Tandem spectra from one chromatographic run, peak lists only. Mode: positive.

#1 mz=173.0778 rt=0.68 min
84.9612 329
87.0425 117
102.9699 120
128.1125 87
131.9379 138
131.9990 81
144.0016 120
145.0627 93
150.0124 203
173.0771 999

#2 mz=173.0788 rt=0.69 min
113.0619 116
117.9449 113
125.9594 104
131.9250 113
132.0023 119
143.9942 205
148.9765 382
149.9391 329
150.0141 276
173.0787 999

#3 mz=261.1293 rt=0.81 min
87.0405 107
103.9950 93
152.0712 86
196.9042 77
201.9253 123
202.8560 65
237.0725 79
243.1833 116
251.9008 88
261.1267 999

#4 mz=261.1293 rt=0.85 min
101.9487 81
146.9690 100
159.9712 73
180.8834 59
209.9821 137
219.9362 70
221.8924 132
236.9617 70
261.1303 999

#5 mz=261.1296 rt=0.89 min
84.9571 70
91.0559 106
147.0622 106
174.9792 106
198.8628 86
230.2757 80
231.2486 102
236.9545 80
256.9243 109
261.1265 999

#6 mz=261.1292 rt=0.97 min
142.9041 95
190.9962 98
199.1236 87
199.1662 57
213.9309 98
234.9068 71
254.9487 84
259.1142 95
261.1313 999

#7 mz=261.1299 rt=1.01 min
85.0620 110
134.9990 58
152.9663 49
159.9708 90
164.9877 65
189.8874 137
239.1441 58
241.7620 65
255.9206 56
261.1290 999

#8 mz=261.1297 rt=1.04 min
147.1134 91
184.0214 47
214.9297 54
215.0330 79
231.2566 79
259.1184 58
261.1299 999

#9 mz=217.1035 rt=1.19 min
88.9777 58
123.9830 51
132.9909 76
135.1152 122
151.9384 122
174.9795 58
177.9870 81
188.0991 79
194.9456 41
217.1023 999

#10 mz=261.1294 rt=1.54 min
167.1416 103
178.0191 72
181.9273 100
217.9896 64
254.8902 39
256.8785 72
259.1121 256
261.1292 999

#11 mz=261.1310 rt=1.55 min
109.0666 98
136.9780 110
142.9661 107
163.0012 41
168.9328 90
234.9552 58
259.1075 180
261.1277 999

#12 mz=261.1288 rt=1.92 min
113.0574 66
183.0678 100
203.1739 103
215.9548 60
237.9419 89
238.9105 103
252.9650 86
255.9240 103
259.1182 97
261.1313 999

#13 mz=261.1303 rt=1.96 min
148.0555 835
174.9590 877
174.9890 835
185.1284 571
214.1185 571
214.9132 591
226.8965 326
227.1573 999
236.9086 612
236.9529 591

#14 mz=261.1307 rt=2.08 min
109.1040 83
128.9633 66
128.9876 76
219.0047 103
226.0489 53
241.9002 81
250.9473 83
255.9151 76
259.1188 159
261.1283 999

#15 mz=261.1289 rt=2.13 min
110.0683 139
138.9609 58
168.9223 50
183.0319 86
185.9424 63
242.9446 68
258.0202 89
259.1123 94
261.1327 999

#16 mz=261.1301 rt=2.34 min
89.0585 175
141.0004 185
147.9812 216
205.0384 122
225.1039 140
231.2076 144
234.9245 194
252.9671 130
259.1096 189
261.1284 999

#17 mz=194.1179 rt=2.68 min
87.0439 151
89.0613 133
107.0462 133
120.9675 101
135.0459 266
173.9071 50
177.1172 151
188.9159 133
188.9376 110
194.1201 999

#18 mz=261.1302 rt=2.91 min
105.1412 118
110.1073 88
160.1164 115
167.9922 96
168.9214 93
180.1389 110
201.1157 93
221.9805 88
259.1171 160
261.1308 999

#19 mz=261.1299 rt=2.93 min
89.0596 62
105.0690 71
158.9154 62
184.9875 83
191.0590 116
217.9944 92
259.1077 158
259.1367 71
261.1298 999

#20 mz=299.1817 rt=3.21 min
81.0728 62
89.0611 67
109.1011 77
143.0876 65
175.0697 85
193.1045 49
247.0815 56
255.1286 62
257.2457 136
299.1842 999

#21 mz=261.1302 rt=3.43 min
113.0969 159
154.0703 112
164.9206 112
257.8964 93
261.1285 999

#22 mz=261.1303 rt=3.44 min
214.9030 56
258.0992 61
259.1109 76
259.2535 93
261.1304 999

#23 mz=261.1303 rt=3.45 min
182.9794 54
195.9612 106
208.8910 75
219.0647 87
258.7890 36
259.1191 136
261.1280 999

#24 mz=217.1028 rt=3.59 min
94.8979 95
112.0275 263
135.0793 155
210.9195 190
217.1042 999

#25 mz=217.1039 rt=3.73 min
151.1499 39
159.0829 117
210.9195 110
217.1051 999

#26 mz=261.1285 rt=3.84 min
84.9310 67
204.9892 83
205.0450 51
241.2797 160
259.1104 112
261.1267 999

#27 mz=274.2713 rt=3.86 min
106.0826 75
151.9396 33
212.2397 56
220.9404 36
233.9032 53
249.8597 21
256.2589 107
268.9581 26
274.2733 999

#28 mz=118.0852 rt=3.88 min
94.9443 135
103.9569 135
112.9481 54
118.0840 999

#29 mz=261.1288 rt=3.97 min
119.0838 36
133.0576 51
138.0976 43
186.1223 26
191.0341 84
236.8905 51
241.2725 54
256.8914 62
259.1166 118
261.1279 999

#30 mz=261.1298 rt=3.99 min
132.0946 62
192.1132 77
214.1197 77
238.9196 64
259.1169 110
261.1296 999

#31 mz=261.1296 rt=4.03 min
137.9656 70
157.0888 110
175.0790 64
187.0321 139
213.9630 83
219.0524 110
236.8653 40
237.8932 67
259.1306 118
261.1312 999

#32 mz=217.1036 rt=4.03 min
169.9499 72
174.8955 75
217.1023 999

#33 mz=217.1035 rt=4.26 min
156.8892 118
166.9234 54
217.1064 999

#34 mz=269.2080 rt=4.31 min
98.9811 66
171.9290 95
181.0857 118
210.9159 100
221.9025 69
226.2012 52
229.2137 60
233.2298 72
241.8974 129
269.2064 999

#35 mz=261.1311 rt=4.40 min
117.9573 52
146.9614 79
198.8965 52
231.9436 47
254.8460 76
255.9066 105
261.1307 999

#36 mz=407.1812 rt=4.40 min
86.0609 76
156.0868 36
239.1472 96
315.8085 46
320.8289 42
407.1825 999

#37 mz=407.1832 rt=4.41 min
171.1358 120
195.1381 98
207.1299 85
247.1633 66
273.2263 82
331.1091 126
364.7786 76
368.9745 72
397.7666 120
407.1794 999

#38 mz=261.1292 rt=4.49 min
116.9648 53
139.1133 119
194.8648 78
199.1771 91
230.8888 86
259.1109 83
259.2086 101
261.1309 999

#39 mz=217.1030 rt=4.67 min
133.9480 68
186.3148 109
217.1057 999

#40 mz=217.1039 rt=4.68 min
149.0840 78
193.9107 52
203.1286 52
217.1015 999

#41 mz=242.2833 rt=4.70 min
97.1002 147
171.0907 73
242.2819 999

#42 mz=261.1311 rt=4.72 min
113.0991 144
113.1330 57
203.0631 46
252.0106 103
254.8936 71
258.7706 36
261.1304 999

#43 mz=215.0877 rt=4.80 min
214.0749 92
214.1344 118
214.2155 67
214.2467 248
215.0861 999
215.1543 52
215.2095 44

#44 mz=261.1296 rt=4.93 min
192.8717 106
259.1140 81
261.1317 999

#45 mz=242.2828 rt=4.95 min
87.0447 72
99.1152 83
219.1890 108
242.2808 999

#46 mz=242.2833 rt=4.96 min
85.1017 85
113.1319 118
137.1346 72
155.1090 107
242.2819 999

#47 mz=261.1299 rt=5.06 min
124.0633 31
161.9074 35
259.1163 144
261.1295 999

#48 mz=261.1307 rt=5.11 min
91.0206 58
106.0538 108
210.8840 55
247.8708 55
255.9030 67
259.1114 159
261.1284 999

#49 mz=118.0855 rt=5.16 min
94.9438 128
118.0867 999

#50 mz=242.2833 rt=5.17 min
85.1013 151
113.1307 85
163.1440 94
170.0868 105
218.9760 111
242.2815 999

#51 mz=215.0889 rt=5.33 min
86.3136 48
153.6012 147
169.9471 112
215.0890 999

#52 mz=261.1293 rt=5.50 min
173.0791 58
236.8801 109
261.1297 999

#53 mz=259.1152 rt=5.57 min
89.0238 121
197.0759 67
252.9304 75
259.1142 999

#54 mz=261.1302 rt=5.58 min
82.9451 44
159.0777 119
231.9144 44
259.1152 167
261.1302 999

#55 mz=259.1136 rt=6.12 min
94.9435 73
117.0695 78
149.1289 102
230.2538 97
257.0892 97
259.1152 999

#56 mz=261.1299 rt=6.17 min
157.1045 74
160.0847 39
259.1182 83
261.1317 999

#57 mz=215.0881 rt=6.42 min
173.1340 153
186.0116 112
210.9253 85
215.0865 999

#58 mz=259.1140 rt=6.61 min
121.1005 107
149.1322 80
161.0861 87
198.1864 52
199.1496 99
219.8728 104
240.2408 89
257.2592 65
259.1168 999

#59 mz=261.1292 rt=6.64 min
198.1390 114
198.1864 151
199.1146 89
261.1292 999

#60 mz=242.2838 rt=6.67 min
221.2980 124
242.2831 999

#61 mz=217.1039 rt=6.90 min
159.1188 37
172.0821 33
199.1938 106
217.1052 999

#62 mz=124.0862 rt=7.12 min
123.0893 279
124.0868 999

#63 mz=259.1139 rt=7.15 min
94.0643 106
257.2445 56
259.1123 999

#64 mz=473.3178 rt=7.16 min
249.0664 586
305.1266 535
306.1378 143
361.1911 762
362.2046 94
417.2582 999
417.3129 85
418.2573 297
471.3403 103
473.3113 448

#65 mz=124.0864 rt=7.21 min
123.0423 87
124.0862 999

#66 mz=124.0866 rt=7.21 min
123.0903 364
124.0844 999

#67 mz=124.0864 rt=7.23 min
123.0879 52
124.0863 999

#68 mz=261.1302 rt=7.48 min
160.0857 53
215.1102 32
259.1159 267
261.1296 999

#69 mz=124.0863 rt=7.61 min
123.0913 280
124.0877 999

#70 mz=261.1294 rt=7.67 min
97.0926 77
166.9219 53
172.1470 98
205.1875 42
215.8868 39
259.1046 63
261.1293 999

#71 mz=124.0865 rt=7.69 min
123.0912 252
123.1216 129
123.9627 81
124.0867 999

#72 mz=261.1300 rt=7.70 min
97.0662 56
113.1294 39
241.9235 31
259.1069 77
261.1308 999

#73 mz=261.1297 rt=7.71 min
133.0881 54
138.1073 79
201.1162 26
259.1116 19
261.1282 999

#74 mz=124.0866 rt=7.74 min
108.0610 78
124.0873 999

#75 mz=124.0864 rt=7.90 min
83.0608 142
124.0853 999

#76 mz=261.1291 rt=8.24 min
119.0359 34
220.1493 20
259.1113 143
261.1315 999

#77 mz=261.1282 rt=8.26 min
137.0851 97
138.0992 82
146.1122 179
200.8495 48
244.0771 157
259.1138 108
261.1267 999

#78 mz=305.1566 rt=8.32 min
91.0567 110
108.0811 145
186.8829 63
234.8980 94
253.0437 94
303.1375 846
303.1741 78
305.1575 999

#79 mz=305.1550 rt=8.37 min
130.0730 84
155.1126 87
199.1684 87
230.1628 113
303.0022 51
303.0934 127
303.1366 269
305.1562 999

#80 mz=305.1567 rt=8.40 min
122.0608 106
144.8180 202
153.0705 64
215.0585 93
224.1426 71
261.1387 80
262.0689 77
303.1362 466
305.1573 999

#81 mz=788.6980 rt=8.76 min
83.0846 11
109.0987 14
117.0911 19
175.1342 16
311.2947 999
312.2973 217
313.2997 16
764.8615 10
786.5986 13
788.6977 125

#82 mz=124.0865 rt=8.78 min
83.0538 72
124.0874 999

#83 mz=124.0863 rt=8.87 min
83.0620 131
124.0865 999

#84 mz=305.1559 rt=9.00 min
79.0648 127
132.9325 63
151.1124 63
167.0732 87
199.1705 235
231.1168 92
251.1827 58
262.0663 92
303.1432 467
305.1531 999

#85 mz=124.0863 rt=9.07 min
123.0864 101
123.1123 75
124.0863 999
124.1129 50

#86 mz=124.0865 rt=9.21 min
123.0927 255
124.0870 999

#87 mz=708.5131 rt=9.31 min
251.0469 238
327.0752 281
383.1382 268
439.2004 469
495.2660 889
496.2644 266
551.3232 274
607.3947 281
663.4547 999
664.4600 347

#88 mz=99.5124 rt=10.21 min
74.9373 112
87.0022 49
88.0047 298
89.0021 61
96.0086 523
97.0088 999
98.0075 226

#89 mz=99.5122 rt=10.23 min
74.9407 29
77.9985 40
85.9404 31
87.0034 98
88.0041 340
92.9474 47
95.0134 50
96.0089 259
97.0098 999
98.0099 28

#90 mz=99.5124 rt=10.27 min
78.0003 84
78.9975 37
86.9019 38
87.0048 999
88.0037 149
88.0218 52
92.9494 34
96.0094 510
97.0107 931
98.0074 129

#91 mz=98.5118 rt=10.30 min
82.9960 76
86.0076 194
87.0033 724
88.0039 126
88.0238 153
96.0088 999
97.0089 220

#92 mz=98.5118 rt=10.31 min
85.9895 93
86.0082 307
87.0047 999
88.0042 76
88.0264 107
95.0123 117
96.0099 721
96.9984 76

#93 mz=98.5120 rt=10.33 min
86.0074 103
87.0035 664
95.0113 70
96.0089 999
96.0342 60

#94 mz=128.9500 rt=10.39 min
88.9504 90
90.9453 78
91.9550 64
114.9718 999
123.9634 41
124.9666 131
128.9489 549

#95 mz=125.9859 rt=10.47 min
84.9591 999
102.9469 126
102.9681 452
106.9360 157
112.9732 55

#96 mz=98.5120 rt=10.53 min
86.0092 125
87.0035 927
89.0261 106
90.9509 85
95.0123 326
96.0098 999

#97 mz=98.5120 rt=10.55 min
86.0046 73
87.0043 704
90.9471 66
95.0089 66
96.0096 999
97.0084 182

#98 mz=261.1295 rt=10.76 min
106.9617 130
129.9674 122
143.0452 138
167.9737 126
208.8811 146
236.8703 130
237.9486 118
238.9613 205
259.1139 225
261.1323 999

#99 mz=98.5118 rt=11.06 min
86.0051 138
87.0038 423
95.0118 164
96.0085 999

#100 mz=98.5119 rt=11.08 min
82.0038 30
86.0067 552
86.0599 26
87.0043 999
88.0052 64
88.1070 26
90.9506 66
95.0086 293
96.0082 466

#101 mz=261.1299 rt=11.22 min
166.9825 163
208.8837 78
220.0405 115
236.9297 163
237.9447 100
242.1971 166
261.1317 999

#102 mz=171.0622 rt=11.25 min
90.9016 224
114.9699 120
144.9689 120
147.9680 141
148.0179 124
148.9457 112
148.9717 112
149.9379 137
167.9709 149
171.0646 999

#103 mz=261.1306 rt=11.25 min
157.9850 80
190.8747 61
204.9489 69
214.9522 104
225.9065 83
241.8129 56
254.9522 61
259.1171 216
261.1308 999

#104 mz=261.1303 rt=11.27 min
81.0670 117
128.0599 117
131.9706 82
133.9688 110
165.0209 110
177.9554 69
214.9322 86
259.1175 285
261.1271 999

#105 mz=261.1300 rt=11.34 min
133.9722 78
146.9949 109
150.9721 117
156.9932 113
178.9332 145
212.9505 134
214.9317 152
236.8856 78
259.1110 127
261.1271 999

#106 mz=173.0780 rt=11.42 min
89.9413 54
90.9034 51
109.1007 93
112.9553 118
129.0036 96
131.9279 147
149.9401 586
167.9469 58
169.9467 147
173.0805 999

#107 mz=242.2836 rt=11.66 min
85.1026 150
120.0879 41
135.1203 76
137.1315 38
177.0781 52
199.1071 43
242.2821 999

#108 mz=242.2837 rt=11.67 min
85.1006 86
96.0790 61
145.1294 111
242.2815 999

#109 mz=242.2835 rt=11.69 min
85.0983 111
109.1006 35
133.0986 37
165.0911 38
194.7777 28
242.2822 999

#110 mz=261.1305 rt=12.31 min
123.1199 80
254.8838 46
259.3196 55
261.1315 999

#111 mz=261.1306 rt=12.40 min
192.1494 117
215.9498 101
248.9056 60
259.1116 105
261.1303 999

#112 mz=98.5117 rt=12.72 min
84.0035 239
87.0029 495
89.9854 88
96.0082 999
97.0076 407

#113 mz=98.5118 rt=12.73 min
78.0020 104
86.0075 240
87.0035 803
90.9498 79
94.9411 40
96.0090 999
97.0103 181

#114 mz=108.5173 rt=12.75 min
77.9974 269
87.0034 324
88.0021 262
88.9521 124
95.0111 613
96.0081 999
106.0129 434

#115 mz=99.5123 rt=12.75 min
78.0006 96
87.0043 604
88.0066 157
88.0421 73
96.0092 999
97.0090 617
97.0333 65
97.0862 38

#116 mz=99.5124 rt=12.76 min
78.9983 86
87.0030 428
88.0043 166
90.9466 72
92.9486 77
96.0105 708
97.0097 999

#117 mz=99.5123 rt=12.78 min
87.0039 570
88.0065 300
90.9472 226
95.8774 91
96.0091 331
96.1101 37
97.0086 999

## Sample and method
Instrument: maXis
Run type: blank
Method: RP C18 LC-MS/MS positive, maXis qTOF
Project: AMG 500 antibiotics 09222016
Repository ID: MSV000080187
